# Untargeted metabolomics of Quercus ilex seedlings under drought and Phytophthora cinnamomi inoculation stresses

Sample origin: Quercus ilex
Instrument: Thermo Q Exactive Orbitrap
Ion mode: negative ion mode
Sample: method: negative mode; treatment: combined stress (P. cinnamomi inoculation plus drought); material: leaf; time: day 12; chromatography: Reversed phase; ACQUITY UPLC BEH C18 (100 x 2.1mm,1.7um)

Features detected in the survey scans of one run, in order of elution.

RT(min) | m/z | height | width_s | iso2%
8.27 | 611.2470 | 8.5e5 | 4 | -
8.27 | 695.2502 | 7.6e5 | 5 | -
8.27 | 841.4590 | 6.6e5 | 3 | -
8.28 | 110.9757 | 4.0e6 | 22 | -
8.28 | 473.2730 | 1.8e6 | 4 | -
8.28 | 359.2798 | 4.5e5 | 5 | -
8.30 | 711.3957 | 3.8e6 | 6 | 10
8.30 | 117.9286 | 2.4e6 | 8 | -
8.30 | 601.3228 | 1.6e6 | 4 | -
8.30 | 779.3834 | 1.0e6 | 3 | -
8.30 | 389.2906 | 5.7e5 | 8 | -
8.30 | 849.1649 | 4.5e5 | 7 | -
8.31 | 112.9816 | 2.5e6 | 8 | -
8.31 | 407.3014 | 1.4e6 | 4 | -
8.31 | 475.2891 | 4.9e5 | 6 | -
8.32 | 131.9442 | 1.4e6 | 73 | -
8.32 | 575.2704 | 6.4e5 | 11 | -
8.34 | 399.2362 | 1.2e6 | 4 | -
8.35 | 553.3592 | 2.1e6 | 6 | 8
8.35 | 895.1703 | 1.1e6 | 4 | -
8.35 | 229.1444 | 6.3e5 | 3 | -
8.35 | 621.3468 | 5.3e5 | 12 | -
8.36 | 329.2331 | 4.3e6 | 4 | -
8.36 | 551.3435 | 1.4e6 | 5 | -
8.36 | 641.2599 | 9.8e5 | 4 | 16
8.36 | 779.3301 | 8.6e5 | 4 | -
8.36 | 549.2551 | 8.4e5 | 3 | -
8.36 | 561.2914 | 5.6e5 | 5 | -
8.36 | 619.3315 | 4.6e5 | 4 | -
8.38 | 579.3020 | 2.6e6 | 7 | -
8.38 | 781.3471 | 2.2e6 | 4 | 14
8.38 | 747.3722 | 1.0e6 | 4 | -
8.38 | 113.0243 | 8.8e5 | 12 | -
8.38 | 207.1390 | 8.4e5 | 4 | -
8.38 | 77.2695 | 8.3e5 | 3 | -
8.38 | 831.3757 | 8.1e5 | 4 | -
8.38 | 685.3729 | 7.3e5 | 4 | -
8.38 | 77.2682 | 6.9e5 | 3 | -
8.38 | 647.2894 | 5.2e5 | 7 | -
8.38 | 397.2205 | 5.2e5 | 3 | -
8.38 | 113.5568 | 4.6e5 | 11 | -
8.39 | 563.3070 | 1.1e6 | 4 | -
8.39 | 327.2174 | 7.3e5 | 4 | -
8.40 | 473.2730 | 2.2e6 | 3 | -
8.40 | 359.2799 | 1.0e6 | 3 | -
8.40 | 599.3073 | 7.5e5 | 4 | -
8.40 | 595.2759 | 7.0e5 | 4 | -
8.40 | 491.2320 | 4.8e5 | 3 | -
8.42 | 115.9205 | 4.3e6 | 3 | -
8.42 | 110.9757 | 4.2e6 | 7 | -
8.42 | 671.3071 | 1.0e6 | 4 | -
8.42 | 717.3125 | 6.2e5 | 4 | -
8.42 | 715.2978 | 5.2e5 | 5 | -
8.43 | 535.2393 | 3.1e6 | 3 | -
8.43 | 297.0469 | 4.5e5 | 19 | -
8.45 | 483.2445 | 7.2e5 | 4 | -
8.46 | 78.9590 | 1.8e6 | 7 | -
8.46 | 118.9266 | 6.6e5 | 122 | -
8.46 | 401.1814 | 6.3e5 | 3 | -
8.47 | 115.9206 | 4.1e6 | 5 | -
8.47 | 227.1651 | 2.8e6 | 4 | -
8.47 | 363.2751 | 9.8e5 | 6 | -
8.47 | 447.2602 | 9.1e5 | 4 | -
8.49 | 239.1288 | 1.5e6 | 3 | -
8.49 | 113.0243 | 9.5e5 | 13 | -
8.50 | 112.9816 | 2.6e6 | 16 | -
8.50 | 857.4537 | 7.1e5 | 3 | -
8.50 | 621.3470 | 5.5e5 | 6 | -
8.50 | 477.2130 | 5.1e5 | 3 | -
8.51 | 115.9205 | 4.1e6 | 4 | -
8.51 | 553.3591 | 2.3e6 | 6 | 7
8.53 | 577.2863 | 2.6e6 | 7 | -
8.53 | 117.9286 | 2.5e6 | 8 | -
8.53 | 541.2651 | 2.1e6 | 3 | -
8.53 | 131.9442 | 1.5e6 | 7 | -
8.54 | 287.2227 | 2.2e6 | 4 | -
8.54 | 78.9590 | 1.8e6 | 5 | -
8.54 | 273.2071 | 5.0e5 | 7 | -
8.57 | 555.2807 | 2.0e6 | 3 | -
8.57 | 445.2080 | 5.3e5 | 3 | -
8.58 | 551.3435 | 4.3e6 | 4 | -
8.58 | 619.3310 | 1.0e6 | 4 | -
8.58 | 705.3336 | 5.4e5 | 3 | -
8.58 | 505.3371 | 5.2e5 | 4 | -
8.60 | 112.9815 | 2.6e6 | 15 | -
8.60 | 575.2705 | 9.1e5 | 5 | -
8.61 | 559.2757 | 1.2e6 | 4 | -
8.61 | 281.1392 | 5.2e5 | 4 | -
8.62 | 937.1807 | 8.2e5 | 4 | -
8.62 | 891.1753 | 4.6e5 | 4 | -
8.64 | 102.9567 | 1.0e6 | 66 | -
8.64 | 112.4181 | 7.1e5 | 10 | -
8.64 | 113.5571 | 6.9e5 | 14 | -
8.64 | 361.1631 | 6.8e5 | 4 | -
8.65 | 255.1059 | 8.0e5 | 4 | -
8.66 | 543.2809 | 4.3e6 | 4 | 7
8.66 | 311.1863 | 9.1e5 | 3 | -
8.66 | 611.2686 | 6.1e5 | 4 | -
8.66 | 737.2976 | 5.5e5 | 4 | -
8.68 | 78.9590 | 1.8e6 | 7 | -
8.68 | 669.3105 | 1.7e6 | 4 | -
8.68 | 695.4007 | 1.3e6 | 4 | -
8.68 | 447.2600 | 1.1e6 | 6 | -
8.68 | 555.2444 | 8.8e5 | 4 | -
8.68 | 763.3881 | 6.2e5 | 4 | -
8.72 | 535.2757 | 1.2e6 | 4 | -
8.72 | 827.4440 | 8.7e5 | 4 | -
8.73 | 112.9818 | 2.7e6 | 11 | -
8.73 | 112.4192 | 6.7e5 | 11 | -
8.73 | 599.3072 | 5.5e5 | 4 | -
8.73 | 357.2643 | 5.0e5 | 8 | -
8.74 | 78.9590 | 1.9e6 | 4 | -
8.76 | 519.2231 | 7.2e5 | 5 | -
8.77 | 511.2543 | 2.9e6 | 4 | -
8.77 | 937.1808 | 1.9e6 | 3 | -
8.77 | 311.2226 | 6.3e5 | 4 | -
8.77 | 579.2423 | 4.8e5 | 4 | -
8.77 | 652.3908 | 4.7e5 | 4 | -
8.79 | 645.2736 | 1.5e6 | 3 | -
8.79 | 443.2286 | 4.5e5 | 6 | -
8.81 | 112.9815 | 3.0e6 | 12 | -
8.81 | 243.1600 | 8.6e5 | 4 | -
8.83 | 194.0821 | 1.7e6 | 3 | -
8.83 | 308.0750 | 6.1e5 | 3 | -
8.84 | 248.0798 | 1.3e6 | 117 | -
8.84 | 113.0251 | 8.0e5 | 4 | -
8.84 | 387.2751 | 5.3e5 | 8 | -
8.84 | 581.2963 | 5.1e5 | 3 | -
8.85 | 549.2550 | 4.1e6 | 4 | -
8.85 | 117.9286 | 2.6e6 | 14 | -
8.85 | 89.0244 | 1.1e6 | 18 | -
8.85 | 557.2603 | 8.1e5 | 8 | -
8.85 | 617.2422 | 6.6e5 | 3 | -
8.87 | 456.2190 | 8.3e5 | 4 | -
8.88 | 695.4008 | 2.8e6 | 3 | 13
8.88 | 313.2383 | 1.9e6 | 3 | -
8.88 | 557.2960 | 1.4e6 | 3 | -
8.88 | 763.3881 | 1.1e6 | 3 | -
8.89 | 543.2808 | 3.0e6 | 3 | -
8.89 | 117.9286 | 2.4e6 | 7 | -
8.89 | 459.2941 | 7.0e5 | 4 | -
8.91 | 112.9818 | 2.8e6 | 14 | -
8.91 | 114.9339 | 1.1e6 | 202 | -
8.91 | 459.2024 | 9.8e5 | 3 | -
8.91 | 827.4437 | 9.3e5 | 7 | -
8.92 | 131.9442 | 1.8e6 | 38 | -
8.93 | 445.2442 | 2.8e6 | 3 | -
8.93 | 99.9257 | 9.6e5 | 59 | -
8.93 | 490.3387 | 7.8e5 | 6 | -
8.95 | 112.9817 | 2.9e6 | 15 | -
8.95 | 839.4434 | 2.6e6 | 3 | -
8.95 | 907.4310 | 7.4e5 | 3 | -
8.96 | 395.2435 | 7.4e5 | 3 | -
8.96 | 270.2073 | 4.9e5 | 3 | -
8.98 | 543.2809 | 3.5e6 | 3 | -
8.98 | 579.3016 | 7.0e5 | 3 | -
8.98 | 509.2362 | 5.1e5 | 3 | -
8.99 | 977.4340 | 1.5e6 | 3 | -
8.99 | 457.2783 | 1.3e6 | 3 | -
8.99 | 893.4306 | 1.2e6 | 3 | -
8.99 | 927.4052 | 1.2e6 | 3 | -
8.99 | 558.3256 | 9.1e5 | 3 | -
8.99 | 93.4967 | 6.4e5 | 3 | -
8.99 | 611.2687 | 6.3e5 | 5 | -
8.99 | 831.4306 | 6.1e5 | 3 | 40
8.99 | 961.4171 | 5.3e5 | 3 | -
8.99 | 913.3895 | 4.7e5 | 3 | -
9.00 | 331.2488 | 1.5e6 | 3 | -
9.00 | 317.1426 | 7.9e5 | 3 | -
9.00 | 553.3591 | 6.2e5 | 4 | -
9.04 | 412.9663 | 1.6e6 | 4 | -
9.04 | 89.0244 | 1.2e6 | 29 | -
9.04 | 368.9761 | 5.6e5 | 3 | -
9.06 | 839.4435 | 1.3e6 | 3 | -
9.07 | 154.9735 | 4.3e6 | 11 | -
9.07 | 446.2675 | 6.2e5 | 3 | -
9.08 | 977.4340 | 1.4e6 | 4 | -
9.08 | 927.4048 | 8.4e5 | 3 | -
9.08 | 93.4986 | 7.0e5 | 5 | -
9.08 | 91.4607 | 6.5e5 | 3 | -
9.08 | 693.3852 | 6.4e5 | 4 | -
9.08 | 93.4967 | 6.3e5 | 5 | -
9.08 | 894.4337 | 5.2e5 | 8 | -
9.11 | 543.2806 | 7.3e5 | 4 | -
9.12 | 117.9286 | 2.6e6 | 9 | -
9.12 | 102.9567 | 1.1e6 | 38 | -
9.12 | 677.3902 | 5.1e5 | 3 | -
9.14 | 763.3882 | 2.7e6 | 4 | -
9.14 | 679.4057 | 2.7e6 | 3 | -
9.14 | 747.3945 | 2.3e6 | 3 | -
9.14 | 184.9158 | 1.1e6 | 183 | -
9.14 | 765.3520 | 7.9e5 | 3 | -
9.15 | 627.2632 | 2.8e6 | 10 | -
9.15 | 575.3071 | 1.1e6 | 3 | -
9.15 | 781.3471 | 6.7e5 | 3 | -
9.15 | 513.2684 | 6.3e5 | 7 | -
9.15 | 645.2218 | 6.1e5 | 8 | -
9.15 | 611.2469 | 4.5e5 | 11 | -
9.17 | 695.2504 | 5.4e5 | 9 | -
9.18 | 309.2070 | 2.3e6 | 4 | -
